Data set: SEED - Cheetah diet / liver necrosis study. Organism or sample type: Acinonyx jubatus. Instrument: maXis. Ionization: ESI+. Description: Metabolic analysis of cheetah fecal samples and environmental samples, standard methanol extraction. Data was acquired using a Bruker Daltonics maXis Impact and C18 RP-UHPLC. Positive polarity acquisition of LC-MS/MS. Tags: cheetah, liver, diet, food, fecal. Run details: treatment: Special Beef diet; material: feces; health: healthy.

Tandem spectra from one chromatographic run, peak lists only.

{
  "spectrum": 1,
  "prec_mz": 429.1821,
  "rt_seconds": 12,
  "mzs": [380.893, 364.918, 362.885, 344.879, 328.896, 268.950, 250.939, 235.963, 234.962, 232.928, 218.983, 218.948, 217.953, 216.951, 216.916, 214.918, 206.928, 200.971, 200.938, 199.945, 198.940, 188.919, 186.923, 176.937, 170.928, 158.927, 140.917, 84.960],
  "intensities": [4, 4, 6, 5, 5, 4, 53, 3, 24, 62, 9, 4, 4, 31, 3, 100, 3, 3, 4, 5, 36, 5, 13, 4, 9, 14, 5, 13]
}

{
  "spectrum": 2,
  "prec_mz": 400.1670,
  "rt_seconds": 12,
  "mzs": [380.895, 344.876, 303.031, 250.939, 236.959, 235.964, 234.962, 233.937, 232.929, 222.942, 218.983, 218.948, 218.914, 217.952, 216.950, 214.918, 204.935, 200.938, 198.939, 194.949, 186.923, 182.963, 176.940, 170.928, 158.929, 142.950, 140.918, 84.961],
  "intensities": [4, 6, 5, 44, 4, 4, 21, 3, 70, 6, 4, 3, 4, 5, 18, 100, 8, 4, 21, 6, 17, 4, 9, 10, 25, 3, 11, 18]
}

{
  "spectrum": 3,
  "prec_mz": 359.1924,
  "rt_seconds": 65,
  "mzs": [284.129, 197.038, 190.090, 189.088, 171.147, 171.076, 151.052, 143.119, 143.083, 129.106, 105.033, 86.098, 86.060, 72.082],
  "intensities": [5, 7, 7, 100, 7, 15, 7, 22, 10, 7, 6, 11, 31, 5]
}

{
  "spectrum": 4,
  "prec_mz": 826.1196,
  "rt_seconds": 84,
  "mzs": [623.033, 622.029, 540.001, 205.097, 189.074, 188.071],
  "intensities": [15, 100, 2, 13, 4, 37]
}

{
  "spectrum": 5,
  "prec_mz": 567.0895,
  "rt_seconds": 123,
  "mzs": [470.102, 424.102, 355.685, 350.089, 349.087, 338.079, 332.059, 329.189, 328.096, 311.071, 294.042, 293.061, 283.074, 278.149, 266.067, 265.061, 254.052, 191.086, 190.048, 189.088, 163.059, 162.054, 161.045, 160.043, 144.069, 134.061, 122.026, 114.037],
  "intensities": [15, 7, 6, 7, 37, 5, 12, 9, 6, 34, 17, 14, 6, 6, 5, 8, 6, 7, 12, 5, 6, 6, 9, 100, 8, 6, 5, 11]
}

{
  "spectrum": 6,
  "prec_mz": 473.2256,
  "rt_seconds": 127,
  "mzs": [322.139, 294.142, 224.075, 223.072, 214.082, 213.091, 211.114, 196.083, 195.077, 180.087, 173.056, 151.092, 116.069, 84.043],
  "intensities": [7, 13, 11, 100, 8, 5, 5, 8, 39, 7, 8, 5, 6, 6]
}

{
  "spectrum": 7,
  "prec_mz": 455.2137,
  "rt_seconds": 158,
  "mzs": [353.220, 342.164, 322.137, 295.148, 294.143, 286.176, 245.113, 232.147, 224.076, 223.071, 213.091, 211.145, 196.081, 195.077, 183.147, 171.079, 167.083, 166.050, 161.070, 160.042, 156.077, 143.080, 127.048, 122.061, 120.082, 116.071, 110.071, 86.098],
  "intensities": [3, 3, 10, 4, 11, 5, 2, 3, 13, 100, 4, 2, 4, 61, 4, 3, 3, 3, 3, 2, 3, 3, 3, 2, 3, 13, 5, 5]
}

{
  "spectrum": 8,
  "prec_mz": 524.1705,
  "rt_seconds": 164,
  "mzs": [524.170, 521.269, 364.118, 363.122, 362.117, 344.100, 329.136, 328.130, 200.138, 199.062, 198.058, 197.034, 196.029, 187.109, 167.094, 166.083, 165.066, 152.072, 138.092, 136.076, 110.070],
  "intensities": [20, 3, 7, 25, 100, 2, 13, 2, 3, 3, 44, 4, 2, 3, 10, 4, 23, 8, 2, 2, 2]
}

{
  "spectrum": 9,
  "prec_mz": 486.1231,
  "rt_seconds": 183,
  "mzs": [350.088, 349.086, 332.059, 331.073, 321.087, 310.059, 309.052, 305.094, 303.079, 275.074, 255.045, 243.043, 217.062, 189.067, 187.055, 173.094, 162.056, 161.070, 161.046, 160.043, 136.076, 134.060, 133.028, 122.060, 116.072, 114.037, 107.048, 86.096],
  "intensities": [10, 47, 5, 7, 4, 3, 5, 3, 4, 3, 14, 8, 19, 5, 6, 3, 13, 3, 5, 100, 3, 4, 3, 4, 4, 27, 6, 4]
}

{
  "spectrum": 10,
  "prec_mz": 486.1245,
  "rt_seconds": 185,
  "mzs": [351.088, 350.088, 349.085, 332.063, 331.076, 321.087, 309.053, 303.080, 275.068, 255.040, 243.044, 217.119, 217.060, 215.141, 213.094, 189.068, 187.051, 173.094, 162.055, 161.046, 160.043, 143.080, 134.061, 122.060, 115.041, 114.038, 107.049, 86.096],
  "intensities": [6, 12, 50, 4, 9, 4, 9, 7, 3, 15, 7, 5, 19, 3, 4, 4, 4, 3, 8, 7, 100, 4, 7, 4, 4, 27, 6, 4]
}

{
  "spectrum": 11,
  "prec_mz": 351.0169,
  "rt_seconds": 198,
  "mzs": [349.121, 275.137, 272.066, 271.060, 253.093, 249.144, 248.140, 243.065, 225.056, 185.089, 185.060, 167.083, 165.068, 160.042, 159.093, 156.074, 151.095, 136.074, 132.078, 121.084, 120.082, 110.072, 98.975, 86.095, 84.079, 70.065],
  "intensities": [7, 6, 16, 100, 8, 6, 60, 8, 7, 6, 8, 5, 5, 10, 8, 6, 5, 15, 6, 9, 22, 20, 5, 9, 6, 5]
}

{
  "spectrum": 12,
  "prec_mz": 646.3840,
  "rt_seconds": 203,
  "mzs": [627.370, 552.340, 441.306, 439.255, 423.296, 419.212, 401.203, 344.183, 341.262, 340.259, 326.172, 310.212, 307.132, 306.130, 232.101, 231.097, 228.178, 227.175, 215.139, 213.086, 205.081, 203.102, 200.184, 199.181, 197.129, 187.145, 187.072, 86.097],
  "intensities": [7, 8, 14, 7, 9, 17, 11, 8, 6, 27, 19, 8, 6, 40, 5, 41, 18, 100, 23, 8, 25, 20, 8, 94, 14, 11, 38, 27]
}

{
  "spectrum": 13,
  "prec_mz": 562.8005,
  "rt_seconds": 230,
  "mzs": [485.151, 438.354, 437.352, 370.134, 315.021, 299.135, 285.121, 271.056, 269.188, 245.129, 241.094, 235.121, 219.083, 216.142, 215.140, 214.117, 201.126, 187.117, 183.154, 183.113, 177.056, 172.071, 170.107, 160.042, 159.086, 122.026, 110.071, 72.080],
  "intensities": [7, 7, 42, 7, 8, 11, 8, 10, 6, 12, 9, 8, 7, 13, 100, 10, 6, 7, 9, 6, 21, 9, 7, 7, 7, 6, 11, 8]
}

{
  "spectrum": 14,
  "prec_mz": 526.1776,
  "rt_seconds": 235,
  "mzs": [521.177, 512.267, 507.156, 505.160, 504.170, 503.163, 494.255, 487.148, 486.157, 485.151, 424.987, 423.217, 406.973, 406.192, 405.195, 388.187, 387.182, 379.036, 375.185, 370.178, 369.177, 351.163, 343.018, 271.062, 214.954, 187.146, 148.002, 120.081],
  "intensities": [6, 3, 2, 9, 29, 100, 2, 9, 16, 54, 3, 4, 2, 3, 7, 2, 9, 2, 2, 2, 4, 3, 3, 4, 4, 2, 3, 2]
}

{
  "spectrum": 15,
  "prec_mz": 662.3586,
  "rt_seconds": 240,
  "mzs": [637.352, 622.031, 460.245, 433.204, 405.209, 343.200, 336.145, 335.141, 334.140, 319.171, 318.176, 306.142, 301.117, 299.143, 289.126, 264.106, 263.102, 245.079, 236.108, 235.107, 230.158, 229.154, 219.113, 175.117, 175.088, 151.039, 143.081, 70.065],
  "intensities": [3, 3, 4, 11, 5, 4, 6, 16, 92, 3, 3, 3, 3, 5, 4, 16, 86, 4, 5, 52, 11, 100, 3, 3, 4, 13, 3, 7]
}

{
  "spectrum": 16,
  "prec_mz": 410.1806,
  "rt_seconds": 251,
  "mzs": [410.180, 235.152, 234.149, 219.125, 218.118, 217.122, 216.141, 190.087, 189.127, 189.090, 173.092, 161.096, 113.024],
  "intensities": [9, 14, 100, 8, 34, 13, 2, 11, 8, 3, 3, 2, 2]
}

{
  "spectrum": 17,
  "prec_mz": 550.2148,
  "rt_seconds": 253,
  "mzs": [550.215, 537.245, 536.235, 534.233, 532.200, 518.222, 514.187, 500.217, 498.232, 429.269, 427.235, 409.241, 337.103, 318.181, 301.157, 271.105, 269.133, 225.162, 214.167, 169.104, 160.045, 159.092, 151.102, 148.003, 137.063, 70.064],
  "intensities": [100, 8, 16, 11, 14, 11, 9, 10, 9, 7, 7, 17, 7, 6, 17, 9, 9, 7, 7, 7, 9, 17, 8, 18, 7, 9]
}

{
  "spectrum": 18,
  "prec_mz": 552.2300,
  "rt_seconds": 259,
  "mzs": [552.230, 550.312, 537.271, 537.241, 536.260, 535.224, 534.222, 519.251, 518.259, 516.208, 501.240, 500.241, 482.237, 478.260, 429.261, 411.248, 388.146, 370.134, 335.235, 332.193, 299.138, 253.199, 204.086, 160.044, 148.005, 138.056, 133.104, 128.017],
  "intensities": [100, 2, 2, 2, 9, 5, 10, 2, 9, 3, 2, 11, 3, 4, 3, 5, 2, 2, 2, 2, 2, 1, 2, 1, 12, 2, 2, 2]
}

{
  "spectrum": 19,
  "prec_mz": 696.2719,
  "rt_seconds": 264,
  "mzs": [696.272, 681.311, 680.310, 577.227, 576.230, 537.226, 536.227, 535.224, 534.222, 520.256, 519.262, 518.253, 516.210, 500.247, 497.083, 423.081, 148.004],
  "intensities": [100, 1, 2, 1, 1, 1, 2, 6, 21, 1, 2, 7, 2, 1, 1, 1, 2]
}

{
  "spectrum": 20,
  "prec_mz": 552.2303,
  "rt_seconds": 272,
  "mzs": [552.229, 538.240, 537.241, 536.237, 535.216, 534.220, 519.228, 518.227, 501.221, 500.214, 484.254, 148.007],
  "intensities": [70, 6, 27, 100, 2, 5, 8, 18, 3, 14, 2, 2]
}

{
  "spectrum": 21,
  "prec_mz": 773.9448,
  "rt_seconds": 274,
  "mzs": [516.299, 499.291, 498.288, 482.281, 481.282, 480.278, 464.269, 463.271, 462.268, 338.257, 337.253, 319.243, 227.143, 208.064, 126.022],
  "intensities": [4, 4, 13, 3, 9, 27, 9, 31, 100, 7, 25, 5, 3, 2, 3]
}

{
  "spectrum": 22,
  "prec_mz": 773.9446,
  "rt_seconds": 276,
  "mzs": [516.299, 499.292, 498.289, 482.281, 481.281, 480.278, 465.269, 464.270, 463.272, 462.268, 338.257, 337.253, 319.243, 227.143, 208.064, 126.022],
  "intensities": [4, 4, 14, 2, 9, 27, 2, 9, 30, 100, 7, 27, 6, 4, 3, 4]
}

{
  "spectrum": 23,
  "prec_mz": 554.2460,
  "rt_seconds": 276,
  "mzs": [554.246, 538.238, 537.241, 536.237, 519.230, 518.227, 501.221, 500.221],
  "intensities": [100, 1, 3, 11, 1, 3, 1, 1]
}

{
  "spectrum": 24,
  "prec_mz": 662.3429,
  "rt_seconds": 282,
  "mzs": [622.029, 482.290, 481.282, 480.278, 464.267, 463.272, 462.267, 355.263, 338.257, 337.253, 319.240, 241.198, 227.178, 215.137, 208.063, 199.152, 126.022],
  "intensities": [3, 2, 8, 22, 7, 31, 100, 5, 3, 16, 3, 3, 2, 7, 7, 2, 10]
}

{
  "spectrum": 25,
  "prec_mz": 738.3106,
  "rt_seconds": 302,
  "mzs": [738.321, 722.348, 578.255, 577.269, 576.271, 561.300, 560.298, 558.250, 544.271, 542.288, 538.252, 497.088, 488.727, 479.227, 449.731, 423.088, 169.052, 127.037, 109.033],
  "intensities": [100, 3, 3, 6, 17, 3, 7, 4, 4, 6, 9, 3, 3, 3, 3, 6, 5, 4, 3]
}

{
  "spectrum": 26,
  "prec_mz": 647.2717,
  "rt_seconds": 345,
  "mzs": [647.270, 444.183, 443.180, 442.172, 441.160, 413.171, 397.176, 383.164, 331.130, 329.147, 328.133, 327.135, 326.126, 303.132, 301.153, 301.120, 300.143, 299.139, 286.133, 283.109, 273.125, 271.141, 271.110, 255.115, 205.098, 190.085, 187.086, 115.039],
  "intensities": [38, 3, 10, 4, 10, 5, 3, 4, 3, 8, 3, 7, 3, 3, 3, 10, 22, 100, 7, 4, 3, 3, 4, 10, 4, 6, 3, 5]
}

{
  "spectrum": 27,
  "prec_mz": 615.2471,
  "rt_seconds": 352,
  "mzs": [615.240, 558.162, 453.165, 327.140, 325.118, 317.115, 312.106, 311.105, 301.149, 301.119, 300.140, 299.141, 299.104, 298.134, 297.127, 285.118, 284.117, 283.110, 271.111, 269.128, 256.114, 255.107, 253.099, 241.112, 240.086, 239.118, 202.084, 159.028],
  "intensities": [63, 7, 9, 9, 15, 7, 6, 6, 10, 11, 23, 100, 17, 5, 13, 9, 9, 12, 6, 6, 5, 10, 5, 5, 6, 5, 7, 7]
}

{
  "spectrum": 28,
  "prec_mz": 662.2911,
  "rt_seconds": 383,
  "mzs": [662.290, 622.027, 529.250, 457.198, 455.186, 427.188, 402.300, 395.170, 349.081, 343.174, 329.159, 323.105, 315.168, 315.130, 314.160, 313.155, 300.145, 281.268, 280.266, 275.066, 269.131, 255.111, 191.086, 190.087, 189.069, 174.058, 160.042, 122.060],
  "intensities": [16, 8, 7, 9, 14, 6, 26, 6, 12, 6, 6, 10, 7, 7, 24, 100, 6, 6, 8, 6, 7, 12, 10, 8, 6, 24, 8, 18]
}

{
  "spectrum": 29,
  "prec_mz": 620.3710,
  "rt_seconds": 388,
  "mzs": [602.018, 559.021, 558.017, 541.008, 540.007, 494.005, 478.991, 477.990, 475.997, 457.983, 455.986, 416.965, 415.975, 414.963, 413.978, 395.963, 393.972, 373.964, 351.963, 333.950, 331.951, 291.939, 290.927, 289.945, 287.950, 274.935, 269.940, 125.992],
  "intensities": [3, 3, 31, 13, 100, 3, 4, 32, 22, 6, 18, 3, 14, 3, 10, 4, 20, 5, 9, 3, 8, 3, 4, 5, 3, 3, 4, 4]
}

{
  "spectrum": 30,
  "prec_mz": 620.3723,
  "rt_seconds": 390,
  "mzs": [559.015, 558.017, 542.011, 541.008, 540.006, 478.993, 477.989, 475.994, 457.985, 456.987, 455.988, 415.972, 413.974, 395.969, 393.972, 391.968, 373.963, 353.960, 351.962, 333.952, 331.955, 311.948, 309.949, 290.930, 289.944, 274.931, 269.939, 125.990],
  "intensities": [5, 36, 3, 7, 100, 4, 33, 15, 3, 3, 18, 11, 5, 4, 18, 3, 5, 4, 7, 3, 12, 4, 3, 4, 7, 3, 3, 4]
}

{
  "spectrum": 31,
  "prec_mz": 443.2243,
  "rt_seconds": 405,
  "mzs": [439.229, 438.216, 422.214, 421.212, 420.211, 403.203, 402.199, 301.206, 283.194, 85.029],
  "intensities": [3, 10, 5, 24, 100, 19, 70, 4, 3, 6]
}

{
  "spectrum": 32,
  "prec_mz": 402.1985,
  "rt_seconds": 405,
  "mzs": [402.198, 400.339, 312.299, 311.293, 301.208, 283.252, 283.196, 265.181, 85.030],
  "intensities": [100, 17, 9, 19, 10, 8, 13, 9, 22]
}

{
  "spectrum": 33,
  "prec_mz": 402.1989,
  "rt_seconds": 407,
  "mzs": [402.196, 312.302, 311.294, 284.267, 283.263],
  "intensities": [9, 5, 11, 16, 100]
}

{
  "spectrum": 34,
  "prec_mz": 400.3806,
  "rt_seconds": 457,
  "mzs": [400.376, 312.299, 311.296, 97.099],
  "intensities": [11, 30, 100, 3]
}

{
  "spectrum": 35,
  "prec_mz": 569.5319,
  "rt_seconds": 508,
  "mzs": [569.535, 552.528, 551.526, 331.301, 317.253, 313.290, 295.283, 239.242, 215.129, 184.888, 117.074, 117.035, 99.063, 77.005],
  "intensities": [100, 5, 21, 5, 10, 4, 4, 4, 4, 5, 8, 6, 5, 3]
}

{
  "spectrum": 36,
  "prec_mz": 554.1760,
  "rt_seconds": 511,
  "mzs": [552.635, 552.362, 551.635, 550.630, 373.096, 371.099, 358.066, 357.068, 356.070, 355.070, 311.292, 301.062, 300.057, 299.062, 287.010, 286.012, 285.009, 281.052, 268.985, 267.996, 267.000, 226.046, 225.042, 224.063, 223.064, 207.033, 199.133, 73.046],
  "intensities": [16, 4, 100, 25, 7, 11, 7, 15, 24, 63, 13, 9, 14, 45, 8, 13, 41, 27, 6, 5, 28, 15, 46, 17, 70, 10, 18, 5]
}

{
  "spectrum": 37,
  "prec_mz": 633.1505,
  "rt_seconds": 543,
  "mzs": [633.150, 431.084, 373.099, 361.025, 360.024, 359.064, 358.072, 357.068, 356.069, 355.069, 311.298, 302.061, 301.062, 300.066, 299.060, 287.009, 286.008, 285.013, 283.265, 283.047, 281.055, 268.998, 266.999, 227.042, 226.045, 225.063, 224.063, 223.061],
  "intensities": [100, 1, 2, 3, 2, 2, 3, 17, 6, 9, 3, 2, 6, 2, 5, 5, 2, 4, 2, 2, 2, 2, 4, 2, 2, 4, 3, 7]
}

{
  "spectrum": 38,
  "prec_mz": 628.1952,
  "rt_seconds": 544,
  "mzs": [429.086, 373.086, 372.101, 371.101, 361.027, 360.029, 359.028, 357.069, 356.071, 355.069, 342.017, 341.017, 301.061, 300.061, 299.063, 297.080, 286.010, 285.010, 281.052, 267.998, 266.999, 226.045, 225.044, 224.063, 223.064, 207.033, 149.045, 73.047],
  "intensities": [13, 5, 5, 20, 5, 6, 17, 24, 28, 100, 6, 12, 8, 10, 47, 6, 6, 39, 23, 5, 22, 5, 22, 7, 58, 4, 10, 9]
}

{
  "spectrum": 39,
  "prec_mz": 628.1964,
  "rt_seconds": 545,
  "mzs": [429.088, 373.097, 372.103, 371.102, 361.028, 360.026, 359.028, 357.070, 356.071, 355.070, 342.018, 341.022, 303.013, 301.064, 300.066, 299.062, 286.014, 285.008, 281.051, 267.000, 227.035, 226.043, 225.043, 224.064, 223.064, 207.032, 167.059, 73.048],
  "intensities": [10, 6, 8, 19, 7, 10, 26, 34, 39, 100, 14, 7, 5, 8, 12, 48, 13, 40, 16, 19, 8, 6, 36, 12, 48, 11, 6, 21]
}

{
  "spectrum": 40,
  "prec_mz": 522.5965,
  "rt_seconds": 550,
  "mzs": [522.598],
  "intensities": [100]
}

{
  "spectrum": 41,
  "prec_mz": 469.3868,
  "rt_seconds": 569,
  "mzs": [469.388, 467.523, 284.323],
  "intensities": [100, 5, 6]
}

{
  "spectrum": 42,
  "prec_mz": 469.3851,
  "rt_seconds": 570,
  "mzs": [469.385, 184.891],
  "intensities": [100, 14]
}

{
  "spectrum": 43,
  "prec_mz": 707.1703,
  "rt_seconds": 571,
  "mzs": [707.170, 705.469, 704.806, 432.089, 373.104, 372.095, 361.030, 360.030, 358.074, 357.063, 356.070, 355.071, 343.012, 285.011, 281.054, 268.997, 227.042],
  "intensities": [100, 2, 2, 2, 3, 3, 3, 2, 5, 5, 4, 7, 2, 2, 2, 2, 2]
}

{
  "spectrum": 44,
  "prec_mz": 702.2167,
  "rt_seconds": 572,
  "mzs": [445.122, 430.092, 429.086, 373.091, 372.105, 371.101, 361.029, 360.030, 359.031, 358.067, 357.067, 356.073, 355.069, 343.012, 342.021, 341.019, 300.065, 299.061, 297.079, 286.010, 285.010, 281.049, 267.003, 226.047, 225.043, 223.062, 207.036, 167.054],
  "intensities": [8, 12, 31, 9, 8, 36, 8, 10, 26, 7, 16, 35, 100, 8, 9, 16, 9, 43, 15, 11, 22, 17, 9, 7, 15, 52, 8, 10]
}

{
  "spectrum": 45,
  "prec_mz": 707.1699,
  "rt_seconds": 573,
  "mzs": [707.167, 431.084, 430.081, 373.101, 372.094, 361.030, 360.026, 359.065, 359.023, 358.069, 357.067, 356.074, 355.068, 343.018, 341.019, 302.058, 301.060, 300.065, 299.063, 285.012, 283.051, 281.050, 267.999, 266.998, 225.059, 224.063, 223.064, 149.042],
  "intensities": [100, 2, 1, 2, 1, 3, 1, 1, 3, 2, 10, 6, 6, 3, 2, 1, 4, 2, 2, 2, 1, 2, 2, 2, 3, 2, 5, 1]
}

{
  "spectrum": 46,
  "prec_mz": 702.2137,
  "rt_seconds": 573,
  "mzs": [445.128, 430.087, 429.087, 373.095, 372.101, 371.099, 361.024, 360.031, 359.029, 357.073, 356.071, 355.070, 342.017, 341.017, 300.066, 299.063, 298.086, 297.081, 286.007, 285.011, 282.051, 281.052, 266.999, 225.044, 224.063, 223.064, 167.055, 73.048],
  "intensities": [6, 9, 22, 6, 8, 26, 6, 11, 46, 16, 23, 100, 7, 21, 9, 30, 5, 5, 6, 21, 5, 19, 15, 12, 5, 43, 6, 5]
}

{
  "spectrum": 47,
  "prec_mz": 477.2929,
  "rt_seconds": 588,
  "mzs": [461.263, 366.171, 365.167, 327.111, 310.111, 309.104, 271.052, 254.045, 253.042, 251.046, 149.096, 140.905, 121.015, 91.058, 80.950],
  "intensities": [8, 8, 33, 4, 13, 55, 5, 12, 100, 7, 6, 5, 5, 6, 5]
}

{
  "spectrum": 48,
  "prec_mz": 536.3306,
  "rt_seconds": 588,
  "mzs": [499.275, 477.298, 422.235, 421.234, 371.165, 366.172, 365.170, 355.076, 354.825, 327.115, 318.790, 310.113, 309.107, 299.307, 283.286, 282.281, 281.297, 254.045, 253.042, 189.164],
  "intensities": [33, 7, 6, 11, 6, 21, 90, 8, 5, 9, 12, 21, 79, 22, 14, 100, 21, 8, 62, 5]
}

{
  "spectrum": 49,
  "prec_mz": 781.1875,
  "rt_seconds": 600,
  "mzs": [781.188, 431.086, 429.086, 375.080, 373.091, 372.101, 371.103, 361.025, 360.028, 359.031, 358.072, 357.069, 356.074, 355.069, 342.017, 341.021, 301.062, 300.061, 299.063, 287.011, 286.013, 285.007, 281.051, 266.995, 225.063, 223.063, 167.055, 149.041],
  "intensities": [100, 5, 2, 2, 3, 3, 3, 6, 2, 3, 3, 10, 7, 10, 2, 2, 4, 2, 6, 3, 2, 5, 3, 2, 3, 5, 3, 2]
}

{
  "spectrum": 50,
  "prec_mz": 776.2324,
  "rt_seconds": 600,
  "mzs": [503.108, 446.122, 445.118, 431.089, 430.092, 429.088, 373.096, 372.102, 371.102, 361.026, 360.027, 359.029, 357.070, 356.073, 355.071, 342.017, 341.017, 301.058, 300.064, 299.062, 297.082, 285.010, 281.052, 266.999, 225.042, 224.065, 223.065, 149.044],
  "intensities": [5, 5, 9, 7, 10, 27, 12, 17, 42, 8, 12, 29, 24, 36, 100, 5, 14, 6, 13, 36, 16, 18, 17, 11, 8, 6, 26, 9]
}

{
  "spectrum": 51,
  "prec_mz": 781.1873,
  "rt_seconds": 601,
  "mzs": [781.188, 431.084, 430.092, 429.083, 373.098, 372.100, 371.100, 361.026, 360.029, 359.028, 358.069, 357.068, 356.073, 355.068, 343.015, 342.021, 341.018, 301.062, 300.062, 299.063, 286.012, 285.012, 283.046, 281.051, 225.048, 224.066, 223.064, 149.047],
  "intensities": [100, 2, 2, 2, 4, 2, 3, 5, 4, 3, 4, 11, 8, 12, 3, 2, 2, 3, 3, 7, 2, 4, 2, 3, 2, 3, 4, 2]
}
